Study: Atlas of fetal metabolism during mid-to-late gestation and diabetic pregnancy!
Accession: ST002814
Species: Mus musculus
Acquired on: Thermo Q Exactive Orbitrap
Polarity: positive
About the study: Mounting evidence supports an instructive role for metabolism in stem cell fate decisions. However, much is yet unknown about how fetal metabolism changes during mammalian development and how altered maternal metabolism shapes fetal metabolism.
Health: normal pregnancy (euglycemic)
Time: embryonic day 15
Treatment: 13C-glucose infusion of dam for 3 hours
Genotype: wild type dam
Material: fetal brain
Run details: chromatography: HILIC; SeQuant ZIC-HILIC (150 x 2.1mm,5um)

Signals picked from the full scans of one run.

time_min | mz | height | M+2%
10.50 | 95.061 | 8.8e3 | -
10.50 | 340.027 | 8.5e3 | -
10.50 | 202.144 | 8.2e3 | -
10.56 | 212.175 | 1.0e5 | -
10.56 | 250.038 | 4.8e4 | -
10.56 | 621.939 | 3.3e4 | -
10.56 | 252.044 | 1.7e4 | -
10.56 | 218.975 | 1.5e4 | -
10.56 | 264.053 | 1.2e4 | -
10.56 | 117.091 | 6.8e3 | -
10.62 | 523.971 | 8.8e4 | -
10.62 | 506.943 | 5.0e4 | 21
10.62 | 524.955 | 2.1e4 | -
10.62 | 604.919 | 1.3e4 | -
10.62 | 270.181 | 9.3e3 | -
10.62 | 225.123 | 7.4e3 | -
10.67 | 212.068 | 2.1e5 | -
10.67 | 211.064 | 1.9e5 | -
10.67 | 484.975 | 1.3e5 | -
10.67 | 547.971 | 1.3e5 | 15
10.67 | 213.071 | 8.3e4 | -
10.67 | 506.957 | 7.5e4 | -
10.67 | 268.066 | 5.1e4 | -
10.67 | 193.034 | 3.7e4 | -
10.67 | 214.074 | 3.7e4 | -
10.67 | 564.997 | 3.2e4 | -
10.67 | 238.092 | 3.2e4 | -
10.67 | 466.013 | 3.1e4 | -
10.67 | 205.129 | 2.9e4 | -
10.67 | 563.948 | 2.7e4 | -
10.67 | 270.073 | 2.4e4 | -
10.67 | 224.076 | 2.4e4 | -
10.67 | 147.029 | 2.1e4 | -
10.67 | 194.037 | 2.1e4 | -
10.67 | 239.095 | 1.8e4 | -
10.67 | 298.104 | 1.6e4 | -
10.67 | 541.981 | 1.5e4 | -
10.67 | 175.024 | 1.4e4 | -
10.67 | 528.940 | 1.3e4 | -
10.67 | 254.161 | 1.2e4 | -
10.67 | 561.968 | 1.2e4 | -
10.67 | 89.071 | 1.1e4 | -
10.67 | 422.035 | 1.0e4 | -
10.67 | 195.065 | 7.7e3 | -
10.67 | 152.056 | 6.8e3 | -
10.67 | 522.930 | 6.4e3 | -
10.72 | 216.019 | 1.9e5 | -
10.72 | 217.023 | 1.8e5 | -
10.72 | 297.056 | 9.5e4 | -
10.72 | 218.026 | 9.5e4 | -
10.72 | 299.063 | 4.7e4 | -
10.72 | 298.059 | 4.7e4 | -
10.72 | 256.030 | 4.0e4 | -
10.72 | 219.030 | 3.7e4 | -
10.72 | 296.097 | 3.1e4 | -
10.72 | 232.997 | 3.1e4 | -
10.72 | 231.993 | 3.1e4 | -
10.72 | 212.115 | 2.7e4 | -
10.72 | 300.066 | 2.2e4 | -
10.72 | 269.069 | 2.1e4 | -
10.72 | 278.012 | 1.8e4 | -
10.72 | 569.953 | 1.8e4 | -
10.72 | 298.187 | 1.7e4 | -
10.72 | 274.040 | 1.7e4 | -
10.72 | 258.036 | 1.7e4 | -
10.72 | 189.090 | 1.5e4 | -
10.72 | 297.101 | 1.5e4 | -
10.72 | 240.098 | 1.5e4 | -
10.72 | 189.150 | 1.4e4 | -
10.72 | 698.970 | 1.4e4 | -
10.72 | 190.157 | 1.4e4 | -
10.72 | 271.076 | 1.2e4 | -
10.72 | 299.054 | 1.1e4 | -
10.72 | 238.001 | 1.1e4 | -
10.72 | 528.923 | 1.0e4 | -
10.72 | 301.069 | 1.0e4 | -
10.72 | 144.138 | 7.1e3 | -
10.72 | 220.133 | 6.3e3 | -
10.79 | 212.063 | 1.0e5 | -
10.79 | 230.990 | 6.6e4 | -
10.79 | 264.071 | 4.0e4 | -
10.79 | 606.083 | 3.0e4 | -
10.79 | 236.998 | 2.2e4 | -
10.79 | 368.040 | 2.1e4 | -
10.79 | 257.033 | 1.7e4 | -
10.79 | 234.000 | 1.4e4 | -
10.79 | 286.053 | 1.3e4 | -
10.79 | 214.646 | 1.1e4 | -
10.79 | 164.128 | 1.0e4 | -
10.79 | 240.170 | 8.9e3 | -
10.79 | 354.006 | 7.5e3 | -
10.79 | 171.120 | 6.4e3 | -
10.79 | 128.107 | 5.6e3 | -
10.84 | 239.004 | 1.2e4 | -
10.84 | 609.093 | 1.2e4 | -
10.84 | 608.090 | 1.1e4 | -
10.84 | 118.100 | 8.1e3 | -
10.89 | 341.003 | 5.8e4 | 27
10.89 | 212.016 | 4.9e4 | -
10.89 | 406.145 | 3.1e4 | -
10.89 | 347.023 | 2.2e4 | -
10.89 | 280.018 | 9.0e3 | -
10.89 | 279.015 | 8.7e3 | -
10.89 | 156.098 | 6.9e3 | -
10.89 | 185.117 | 6.7e3 | -
10.89 | 246.243 | 5.4e3 | -
10.95 | 369.249 | 1.5e5 | -
10.95 | 185.128 | 3.9e4 | -
10.95 | 362.984 | 1.9e4 | -
10.95 | 344.013 | 1.8e4 | -
10.95 | 133.091 | 1.6e4 | -
10.95 | 213.122 | 7.7e3 | -
10.95 | 156.055 | 7.0e3 | -
11.00 | 483.991 | 1.6e5 | -
11.00 | 505.958 | 4.7e4 | -
11.00 | 133.080 | 4.6e4 | -
11.00 | 133.137 | 3.8e4 | -
11.00 | 179.128 | 3.6e4 | -
11.00 | 133.056 | 2.9e4 | -
11.00 | 546.986 | 2.6e4 | -
11.00 | 522.987 | 2.6e4 | -
11.00 | 322.992 | 1.8e4 | -
11.00 | 505.974 | 1.6e4 | -
11.00 | 137.110 | 1.1e4 | -
11.00 | 527.033 | 1.1e4 | -
11.00 | 116.057 | 9.0e3 | -
11.07 | 357.249 | 1.6e5 | -
11.07 | 306.093 | 1.5e5 | -
11.07 | 328.074 | 5.1e4 | -
11.07 | 155.079 | 4.4e4 | -
11.07 | 344.184 | 3.8e4 | -
11.07 | 136.107 | 3.7e4 | -
11.07 | 527.940 | 1.9e4 | -
11.07 | 70.066 | 1.4e4 | -
11.07 | 177.061 | 1.2e4 | -
11.07 | 195.059 | 9.2e3 | -
11.07 | 177.087 | 8.9e3 | -
11.07 | 551.953 | 8.6e3 | -
11.07 | 139.123 | 5.1e3 | -
11.12 | 133.113 | 3.5e4 | -
11.12 | 134.094 | 2.4e4 | -
11.12 | 163.108 | 2.2e4 | -
11.12 | 196.093 | 8.5e3 | -
11.12 | 464.080 | 7.9e3 | -
11.12 | 116.037 | 7.3e3 | -
11.12 | 133.061 | 6.4e3 | -
11.12 | 113.071 | 5.9e3 | -
11.18 | 212.091 | 1.1e5 | -
11.18 | 306.075 | 4.6e4 | -
11.18 | 133.115 | 2.5e4 | -
11.18 | 133.092 | 2.2e4 | -
11.18 | 188.175 | 1.7e4 | -
11.18 | 340.062 | 1.3e4 | -
11.18 | 100.040 | 6.4e3 | -
11.18 | 185.990 | 6.3e3 | -
11.24 | 424.101 | 3.8e4 | -
11.24 | 372.034 | 3.4e4 | -
11.24 | 243.157 | 2.3e4 | -
11.24 | 158.922 | 9.0e3 | -
11.24 | 207.134 | 7.8e3 | -
11.24 | 354.035 | 7.2e3 | -
11.24 | 198.943 | 6.5e3 | -
11.29 | 161.120 | 1.2e4 | -
11.35 | 203.006 | 4.6e4 | 18
11.35 | 161.150 | 2.2e4 | -
11.35 | 201.973 | 2.0e4 | -
11.35 | 217.950 | 1.7e4 | -
11.35 | 242.999 | 1.5e4 | -
11.35 | 161.134 | 1.3e4 | -
11.35 | 221.017 | 7.4e3 | -
11.35 | 153.127 | 6.8e3 | -
11.35 | 709.647 | 6.8e3 | -
11.35 | 200.164 | 5.9e3 | -
11.35 | 190.131 | 5.3e3 | -
11.35 | 171.120 | 5.0e3 | -
11.42 | 372.215 | 6.2e4 | -
11.42 | 142.948 | 6.0e4 | -
11.42 | 183.110 | 4.2e4 | -
11.42 | 144.102 | 2.9e4 | -
11.42 | 188.139 | 1.8e4 | -
11.42 | 205.092 | 1.7e4 | -
11.42 | 162.929 | 1.6e4 | -
11.42 | 223.954 | 1.5e4 | -
11.42 | 116.107 | 7.7e3 | -
11.42 | 142.052 | 6.2e3 | -
11.42 | 225.020 | 5.8e3 | -
11.42 | 144.138 | 5.5e3 | -
11.47 | 358.029 | 2.6e4 | -
11.47 | 161.107 | 2.3e4 | -
11.47 | 162.125 | 2.1e4 | -
11.47 | 161.135 | 1.7e4 | -
11.47 | 260.010 | 1.0e4 | -
11.47 | 223.090 | 9.5e3 | -
11.47 | 205.118 | 8.5e3 | -
11.47 | 156.991 | 7.1e3 | -
11.47 | 218.150 | 6.4e3 | -
11.47 | 288.252 | 6.0e3 | -
11.47 | 136.950 | 6.0e3 | -
11.53 | 598.067 | 7.2e4 | 18
11.53 | 220.925 | 1.7e4 | -
11.53 | 291.068 | 1.3e4 | -
11.53 | 290.034 | 8.6e3 | -
11.53 | 239.932 | 7.7e3 | -
11.53 | 154.086 | 6.3e3 | -
11.53 | 142.123 | 5.5e3 | -
11.53 | 87.045 | 4.5e3 | -
11.59 | 160.076 | 2.1e4 | -
11.59 | 603.024 | 2.0e4 | -
11.59 | 405.009 | 1.5e4 | -
11.59 | 222.920 | 7.9e3 | -
11.59 | 422.035 | 6.8e3 | -
11.59 | 240.925 | 5.5e3 | -
11.65 | 177.102 | 2.3e4 | -
11.65 | 186.944 | 2.1e4 | -
11.65 | 586.993 | 1.6e4 | -
11.65 | 581.003 | 1.4e4 | -
11.65 | 179.028 | 8.7e3 | -
11.65 | 277.094 | 8.6e3 | -
11.65 | 118.091 | 5.1e3 | -
11.65 | 137.980 | 5.1e3 | -
11.71 | 523.997 | 9.6e4 | -
11.71 | 563.976 | 2.6e4 | -
11.71 | 562.993 | 1.8e4 | -
11.71 | 143.048 | 8.2e3 | -
11.71 | 405.199 | 6.9e3 | -
11.71 | 297.960 | 6.8e3 | -
11.71 | 177.993 | 6.1e3 | -
11.71 | 561.943 | 5.8e3 | -
11.76 | 120.972 | 2.7e4 | -
11.76 | 545.979 | 1.6e4 | -
11.76 | 203.956 | 1.5e4 | -
11.76 | 585.959 | 1.2e4 | -
11.76 | 180.062 | 1.1e4 | -
11.76 | 168.946 | 1.0e4 | -
11.76 | 203.052 | 9.9e3 | -
11.76 | 96.958 | 8.4e3 | -
11.76 | 643.942 | 5.8e3 | -
11.76 | 250.994 | 5.7e3 | -
11.76 | 193.002 | 5.7e3 | -
11.76 | 223.986 | 5.6e3 | -
11.76 | 124.004 | 5.5e3 | -
11.76 | 180.904 | 5.1e3 | -
11.83 | 122.006 | 4.0e4 | -
11.83 | 128.954 | 3.5e4 | -
11.83 | 193.095 | 3.1e4 | -
11.83 | 261.121 | 2.4e4 | -
11.83 | 164.930 | 2.2e4 | -
11.83 | 144.927 | 1.9e4 | -
11.83 | 163.033 | 1.8e4 | -
11.83 | 209.069 | 1.8e4 | -
11.83 | 197.008 | 1.5e4 | -
11.83 | 256.058 | 1.5e4 | -
11.83 | 274.056 | 1.5e4 | -
11.83 | 202.921 | 1.2e4 | -
11.83 | 239.964 | 9.0e3 | -
11.83 | 313.000 | 8.7e3 | -
11.83 | 202.068 | 7.3e3 | -
11.83 | 195.974 | 7.1e3 | -
11.83 | 274.993 | 6.4e3 | -
11.83 | 351.936 | 5.7e3 | -
11.83 | 240.998 | 5.2e3 | -
11.88 | 325.160 | 8.8e4 | -
11.88 | 198.001 | 8.1e3 | -
11.88 | 219.983 | 7.7e3 | -
11.88 | 200.184 | 6.9e3 | -
11.94 | 251.160 | 2.0e5 | 18
11.94 | 257.180 | 9.0e4 | -
11.94 | 84.081 | 2.9e4 | -
11.94 | 254.170 | 2.9e4 | -
11.94 | 347.141 | 2.3e4 | -
11.94 | 289.040 | 1.6e4 | -
11.94 | 89.108 | 1.3e4 | -
11.94 | 160.108 | 9.9e3 | -
11.94 | 545.963 | 9.2e3 | -
12.00 | 147.093 | 2.0e5 | -
12.00 | 257.153 | 1.1e5 | -
12.00 | 212.175 | 1.0e5 | -
12.00 | 255.097 | 9.0e4 | -
12.00 | 209.074 | 8.1e4 | -
12.00 | 266.078 | 3.0e4 | -
12.00 | 249.067 | 2.7e4 | -
12.00 | 231.069 | 2.6e4 | -
12.00 | 260.171 | 2.2e4 | -
12.00 | 246.283 | 1.7e4 | -
12.00 | 246.194 | 1.4e4 | -
12.00 | 186.124 | 1.3e4 | -
12.00 | 670.101 | 1.2e4 | -
12.00 | 211.072 | 1.2e4 | -
12.00 | 118.120 | 9.9e3 | -
12.00 | 124.044 | 6.8e3 | -
12.00 | 93.065 | 6.1e3 | -
12.06 | 250.050 | 9.4e4 | -
12.06 | 251.135 | 8.8e4 | 21
12.06 | 229.154 | 3.7e4 | -
12.06 | 207.050 | 2.8e4 | -
12.06 | 289.053 | 2.7e4 | -
12.06 | 247.178 | 2.5e4 | -
12.06 | 267.058 | 2.3e4 | -
12.06 | 204.134 | 2.3e4 | -
12.06 | 285.069 | 1.7e4 | -
12.06 | 377.161 | 1.6e4 | -
12.06 | 345.048 | 1.2e4 | -
12.06 | 692.070 | 1.1e4 | -
12.06 | 288.131 | 9.9e3 | -
12.06 | 311.035 | 8.8e3 | -
12.06 | 122.060 | 7.0e3 | -
12.11 | 315.199 | 2.2e5 | -
12.11 | 147.108 | 1.7e5 | -
12.11 | 315.187 | 1.7e5 | 14
12.11 | 185.068 | 1.5e5 | -
12.11 | 337.181 | 1.1e5 | -
12.11 | 147.087 | 8.1e4 | -
12.11 | 267.112 | 7.1e4 | -
12.11 | 331.164 | 6.7e4 | -
12.11 | 226.086 | 6.4e4 | -
12.11 | 337.169 | 6.1e4 | -
12.11 | 359.163 | 5.9e4 | -
12.11 | 147.101 | 5.5e4 | -
12.11 | 477.270 | 4.9e4 | -
12.11 | 413.164 | 4.8e4 | -
12.11 | 340.189 | 4.7e4 | -
12.11 | 483.274 | 4.6e4 | -
12.11 | 147.122 | 4.5e4 | -
12.11 | 123.594 | 4.2e4 | -
12.11 | 267.071 | 4.1e4 | -
12.11 | 317.218 | 3.8e4 | -
12.11 | 353.146 | 3.1e4 | -
12.11 | 423.182 | 2.7e4 | -
12.11 | 629.379 | 2.6e4 | -
12.11 | 435.158 | 2.4e4 | -
12.11 | 216.631 | 2.0e4 | -
12.11 | 559.268 | 2.0e4 | -
12.11 | 112.076 | 1.9e4 | -
12.11 | 402.163 | 1.8e4 | -
12.11 | 435.145 | 1.8e4 | -
12.11 | 505.255 | 1.7e4 | -
12.11 | 74.024 | 1.7e4 | -
12.11 | 173.109 | 1.4e4 | -
12.11 | 380.170 | 1.2e4 | -
12.11 | 246.076 | 1.2e4 | -
12.11 | 429.141 | 1.2e4 | -
12.11 | 174.128 | 1.1e4 | -
12.11 | 111.092 | 9.5e3 | -
12.11 | 252.048 | 7.2e3 | -
12.17 | 191.102 | 2.0e5 | -
12.17 | 84.081 | 1.2e5 | -
12.17 | 129.102 | 1.0e5 | -
12.17 | 210.108 | 9.2e4 | -
12.17 | 461.292 | 7.7e4 | -
12.17 | 146.165 | 5.9e4 | -
12.17 | 174.123 | 5.5e4 | -
12.17 | 207.092 | 2.7e4 | -
12.17 | 363.045 | 2.2e4 | -
12.17 | 225.052 | 1.8e4 | -
12.17 | 169.036 | 1.3e4 | -
12.17 | 201.112 | 1.2e4 | -
12.17 | 246.221 | 1.1e4 | -
12.17 | 131.083 | 1.1e4 | -
12.17 | 189.123 | 1.1e4 | -
12.17 | 399.156 | 1.0e4 | -
12.17 | 432.255 | 9.1e3 | -
12.17 | 349.117 | 8.6e3 | -
12.17 | 161.092 | 8.4e3 | -
12.17 | 92.071 | 8.0e3 | -
12.22 | 212.060 | 1.0e5 | -
12.22 | 147.127 | 5.1e4 | -
12.22 | 212.103 | 4.7e4 | -
12.22 | 212.117 | 3.1e4 | -
12.22 | 212.138 | 3.0e4 | -
12.22 | 399.144 | 2.5e4 | -
12.22 | 192.159 | 1.5e4 | -
12.22 | 128.071 | 1.3e4 | -
12.22 | 394.189 | 1.2e4 | -
12.22 | 114.055 | 1.1e4 | -
12.22 | 146.117 | 1.1e4 | -
12.22 | 286.201 | 9.1e3 | -
12.22 | 139.112 | 9.1e3 | -
12.22 | 274.273 | 9.0e3 | -
12.28 | 490.165 | 1.4e5 | -
12.28 | 213.094 | 6.8e4 | -
12.28 | 506.128 | 4.3e4 | -
12.28 | 512.147 | 3.5e4 | -
12.28 | 212.075 | 3.0e4 | -
12.28 | 385.244 | 2.3e4 | -
12.28 | 225.090 | 1.4e4 | -
12.28 | 73.065 | 1.2e4 | -
12.28 | 118.088 | 1.1e4 | -
12.28 | 164.128 | 9.8e3 | -
12.28 | 300.201 | 9.0e3 | -
12.33 | 276.195 | 9.7e4 | -
12.33 | 212.179 | 9.3e4 | -
12.33 | 490.149 | 5.7e4 | -
12.33 | 811.222 | 4.9e4 | -
12.33 | 322.234 | 4.3e4 | -
12.33 | 679.269 | 3.7e4 | -
12.33 | 212.071 | 3.1e4 | -
12.33 | 492.139 | 2.6e4 | -
12.33 | 322.092 | 2.4e4 | -
12.33 | 546.158 | 2.3e4 | -
12.33 | 141.113 | 2.0e4 | -
